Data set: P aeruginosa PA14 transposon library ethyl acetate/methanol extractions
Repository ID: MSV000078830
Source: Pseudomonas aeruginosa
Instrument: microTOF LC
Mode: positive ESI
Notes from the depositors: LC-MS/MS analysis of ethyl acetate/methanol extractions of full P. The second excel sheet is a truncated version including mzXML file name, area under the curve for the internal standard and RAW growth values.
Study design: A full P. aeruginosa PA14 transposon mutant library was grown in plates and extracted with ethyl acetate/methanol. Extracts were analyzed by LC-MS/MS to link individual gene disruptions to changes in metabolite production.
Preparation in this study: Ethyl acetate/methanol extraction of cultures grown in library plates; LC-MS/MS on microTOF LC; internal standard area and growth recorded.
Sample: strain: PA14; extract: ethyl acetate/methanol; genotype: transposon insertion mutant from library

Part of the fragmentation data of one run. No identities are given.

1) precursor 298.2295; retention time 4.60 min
<productMz>145.056 146.062 158.059 159.070 160.072 161.071 162.054 167.067 172.077 173.081 174.080 175.067 176.072 177.046 183.067 184.077 185.085 186.092 196.081 198.090 199.098 200.109 210.089 211.097 212.106 214.128 226.122 296.201</productMz>
<height>4 2 4 100 16 3 2 2 86 22 3 2 2 2 6 7 5 7 3 9 3 5 7 5 6 2 2 19</height>

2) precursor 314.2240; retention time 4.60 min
<productMz>146.061 158.062 159.068 160.077 161.072 162.056 172.075 173.080 174.056 175.063 176.071 184.076 185.084 186.090 188.074 189.074 196.077 198.093 202.087 210.090 211.099 212.112 216.101 224.108 226.118 296.197 297.204 312.198</productMz>
<height>13 26 100 19 7 33 43 10 12 36 17 27 13 8 19 6 16 10 17 19 7 9 18 7 6 9 6 11</height>

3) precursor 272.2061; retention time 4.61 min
<productMz>70.070 144.045 145.087 146.061 147.067 159.068 160.077 168.104 170.054 170.903 172.075 173.080 174.057 175.063 176.070 183.070 184.078 185.083 186.057 188.072 189.084 201.082 202.084 214.125 216.107 244.165 256.814 270.188</productMz>
<height>5 5 6 11 5 100 6 6 6 6 75 8 12 65 11 10 71 30 49 20 10 6 11 8 7 5 8 57</height>

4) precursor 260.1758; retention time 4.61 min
<productMz>130.066 133.056 146.062 147.069 148.073 159.067 161.050 162.063 172.072 174.061 175.064 176.065 186.058 187.066 188.072 189.073 190.087 200.102 258.136</productMz>
<height>10 8 23 49 11 16 17 9 9 12 100 12 43 9 63 37 12 24 7</height>

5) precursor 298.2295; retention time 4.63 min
<productMz>130.069 145.052 146.062 158.063 159.069 160.073 168.079 172.076 173.080 174.080 175.066 176.069 180.084 182.093 184.076 185.085 186.093 187.093 196.079 198.091 199.101 200.108 210.094 212.104 215.125 224.111 226.120 296.201</productMz>
<height>3 4 6 6 100 27 2 93 25 4 2 3 2 2 11 4 9 2 4 7 2 4 7 5 3 2 2 28</height>

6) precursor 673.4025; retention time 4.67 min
<productMz>169.050 211.128 263.042 315.108 316.116 316.204 333.118 339.296 340.290 345.128 347.167 357.204 365.150 369.045 374.169 380.310 381.263 382.267 385.110 385.248 406.129 438.197 499.242 503.249 504.245 505.241 506.259 527.327</productMz>
<height>10 25 13 67 21 13 11 15 10 12 11 11 12 10 9 10 100 27 10 14 12 9 13 25 17 9 10 27</height>

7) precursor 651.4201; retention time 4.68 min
<productMz>85.031 97.068 111.051 115.077 129.059 135.118 153.126 154.132 157.047 171.067 171.138 172.072 172.137 189.147 193.087 201.072 211.096 213.073 214.079 217.074 239.096 240.099 257.098 275.115 293.029 294.135 301.010 324.280</productMz>
<height>7 4 7 4 13 17 71 6 6 9 100 4 9 11 4 4 4 5 5 4 7 4 4 11 4 4 8 5</height>

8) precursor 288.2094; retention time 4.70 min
<productMz>130.070 146.061 147.068 148.074 159.068 160.076 162.056 172.081 174.058 175.064 176.068 177.070 186.057 187.060 188.073 189.076 200.073 202.088 286.185</productMz>
<height>2 14 16 1 2 2 2 4 4 100 14 2 51 8 24 5 5 6 57</height>

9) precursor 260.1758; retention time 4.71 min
<productMz>146.064 147.067 148.073 158.055 160.089 162.051 174.047 175.063 176.072 177.068 186.055 188.071 189.084 218.117 258.157</productMz>
<height>20 24 12 11 9 9 11 100 18 13 43 30 16 14 18</height>

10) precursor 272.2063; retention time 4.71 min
<productMz>116.050 130.066 158.055 158.978 159.070 160.073 161.068 168.082 172.088 173.105 174.053 175.066 184.077 185.080 186.060 188.078 189.130 258.154 270.185</productMz>
<height>16 23 22 22 77 46 18 20 37 14 39 63 84 28 40 24 16 18 100</height>

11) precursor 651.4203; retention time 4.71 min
<productMz>95.087 107.085 111.118 129.057 135.117 136.119 142.930 153.055 153.129 154.134 155.133 157.047 161.139 168.074 171.137 172.141 183.063 189.148 190.157 193.086 201.079 202.081 239.089 257.096 273.176 275.113 293.107 454.476</productMz>
<height>9 4 4 4 11 6 4 5 100 10 4 3 3 3 80 14 5 10 4 5 5 3 9 6 4 4 4 3</height>

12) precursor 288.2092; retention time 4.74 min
<productMz>146.061 147.070 174.057 175.065 176.068 186.056 187.059 188.072 189.077 200.078 202.087 286.183</productMz>
<height>13 18 5 100 19 32 4 43 12 2 5 38</height>

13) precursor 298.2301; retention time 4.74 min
<productMz>130.064 145.051 158.061 159.070 160.073 161.076 172.077 173.082 174.088 184.077 185.085 186.092 196.075 197.083 198.093 199.099 200.107 210.093 211.099 212.111 228.140 296.202</productMz>
<height>2 3 4 100 15 2 83 22 2 7 7 10 2 2 4 3 3 5 2 3 2 18</height>

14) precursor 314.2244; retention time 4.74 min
<productMz>144.076 146.060 147.069 158.063 159.070 160.077 162.056 172.078 173.082 174.054 175.064 176.070 183.070 184.077 185.081 186.086 188.073 196.076 198.090 199.095 200.070 202.088 209.091 210.090 216.099 230.122 296.203 312.200</productMz>
<height>7 22 8 26 100 11 22 66 16 13 43 15 13 85 13 17 28 13 14 7 11 14 8 15 8 11 13 17</height>

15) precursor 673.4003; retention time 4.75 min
<productMz>144.068 169.050 171.137 189.016 197.039 211.124 230.140 246.031 288.194 314.761 315.103 316.102 317.122 333.109 357.188 358.179 360.112 381.261 382.252 383.261 384.835 399.183 414.197 476.227 503.243 504.238 527.313 528.330</productMz>
<height>8 14 14 15 11 31 15 11 12 8 73 28 10 37 36 11 11 100 28 11 10 10 9 10 40 13 49 11</height>

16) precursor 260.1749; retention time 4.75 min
<productMz>119.077 130.066 146.056 147.067 148.073 162.193 172.075 175.063 176.069 186.056 187.058 188.076 190.087 204.116</productMz>
<height>7 7 6 11 7 5 9 100 16 40 8 8 6 7</height>

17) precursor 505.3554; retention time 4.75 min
<productMz>81.077 97.059 111.079 135.119 136.124 137.130 153.128 153.876 154.137 171.140 172.142 173.152 183.078 288.199 290.770 391.163 397.174 460.229 461.159 502.294 503.394</productMz>
<height>6 4 7 20 12 6 100 4 4 35 6 4 5 5 9 6 5 4 5 5 4</height>

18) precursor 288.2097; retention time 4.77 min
<productMz>130.068 146.063 147.069 159.067 174.057 175.066 176.069 186.058 187.061 188.073 189.079 200.082 202.088 286.185</productMz>
<height>3 14 25 5 5 100 19 45 7 40 12 3 8 50</height>

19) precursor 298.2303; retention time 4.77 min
<productMz>130.069 145.056 146.060 158.061 159.069 160.076 172.077 173.082 174.077 175.063 180.081 183.067 184.077 185.082 186.087 188.072 196.077 197.083 198.093 199.095 200.105 209.091 210.092 211.100 212.109 214.122 224.112 296.203</productMz>
<height>2 5 5 3 100 15 94 28 5 7 3 5 15 4 8 3 3 3 15 10 3 3 14 9 8 3 2 30</height>

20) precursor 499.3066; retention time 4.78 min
<productMz>111.045 169.051 183.102 184.089 201.104 211.150 248.065 285.103 288.200 315.219 329.160 330.175 330.670 353.233 354.235 357.187</productMz>
<height>17 15 46 11 11 12 12 10 11 10 84 9 9 100 11 39</height>

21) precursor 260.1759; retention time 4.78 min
<productMz>146.061 147.069 148.074 162.055 175.064 180.039 185.094 186.087 188.072 202.082 214.089 258.152</productMz>
<height>20 93 16 24 100 17 21 14 67 19 32 64</height>

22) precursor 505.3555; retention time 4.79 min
<productMz>69.070 93.072 97.062 107.085 109.104 111.086 115.078 135.122 136.123 153.128 154.138 167.067 171.139 185.024 220.042 224.070 230.028 294.073 329.651</productMz>
<height>5 5 4 10 5 6 6 24 4 100 8 3 26 3 5 5 7 3 5</height>

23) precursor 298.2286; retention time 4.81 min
<productMz>106.065 158.061 159.069 160.077 172.077 173.081 174.078 175.063 176.076 178.043 181.092 183.072 184.077 185.085 186.087 188.071 196.080 197.084 198.091 199.096 210.090 211.096 212.112 224.102 225.116 245.102 254.156 296.202</productMz>
<height>5 6 100 7 64 16 10 9 4 4 4 6 28 16 19 6 13 13 16 4 26 20 6 5 4 4 5 70</height>

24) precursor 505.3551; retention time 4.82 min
<productMz>69.070 73.035 83.052 95.087 97.065 107.091 109.106 111.045 111.119 113.096 135.119 153.129 154.132 170.154 171.142 172.147 186.058 230.034 239.093 276.155 308.163 403.270 439.158</productMz>
<height>5 4 11 9 3 5 4 4 5 4 25 100 4 4 36 4 3 4 5 4 4 4 3</height>

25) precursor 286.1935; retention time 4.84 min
<productMz>133.055 146.061 147.068 159.070 162.055 172.077 174.058 175.065 176.071 184.078 186.057 187.060 188.071 189.077 190.081 198.090 199.067 200.072 201.079 202.087 214.085 216.102</productMz>
<height>1 9 8 3 2 2 5 49 4 1 100 9 27 4 1 1 2 6 5 7 2 1</height>

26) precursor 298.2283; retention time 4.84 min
<productMz>78.053 130.066 145.072 146.060 159.069 160.077 168.082 172.077 173.084 176.067 177.051 183.068 184.077 185.084 186.085 187.101 191.064 198.093 199.107 200.109 210.095 212.110 214.129 224.111 240.134 256.264 268.174 296.205</productMz>
<height>4 3 4 3 100 13 10 60 11 4 5 12 57 30 7 3 3 20 3 5 12 6 3 5 3 3 4 22</height>

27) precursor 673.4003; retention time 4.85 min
<productMz>119.085 153.127 168.041 169.047 173.010 211.140 229.097 274.189 286.159 301.044 313.118 315.109 316.107 317.105 329.128 333.112 357.192 373.172 381.262 382.263 383.262 391.139 503.250 504.267 527.323 528.322 568.637 569.328</productMz>
<height>11 7 7 18 7 23 7 6 7 7 6 80 12 10 6 14 7 10 100 28 8 8 32 12 37 8 10 7</height>

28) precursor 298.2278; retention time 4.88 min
<productMz>130.066 151.028 158.059 159.069 160.075 168.086 169.075 172.075 173.086 175.067 183.062 184.078 185.085 186.090 187.094 196.081 198.090 199.101 200.111 210.091 212.101 214.117 222.080 236.253 240.149 242.148 286.008 296.200</productMz>
<height>3 2 9 67 10 10 3 52 6 5 7 100 28 18 2 8 9 5 3 9 5 3 3 2 2 4 3 15</height>

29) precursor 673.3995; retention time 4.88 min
<productMz>85.027 129.065 130.059 153.056 153.128 169.050 171.065 201.014 211.130 212.135 245.033 286.190 315.110 316.112 317.103 329.131 333.117 357.189 381.262 382.270 383.273 426.363 503.252 511.407 527.328 528.331 561.280 619.029</productMz>
<height>5 4 5 6 12 9 6 6 20 6 7 6 57 14 5 5 24 11 100 9 8 4 17 7 42 6 6 4</height>

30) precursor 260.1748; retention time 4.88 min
<productMz>146.064 147.075 149.076 157.104 175.064 176.068 186.058 188.072 200.211 201.095 258.160</productMz>
<height>9 26 11 10 100 22 8 9 9 10 8</height>
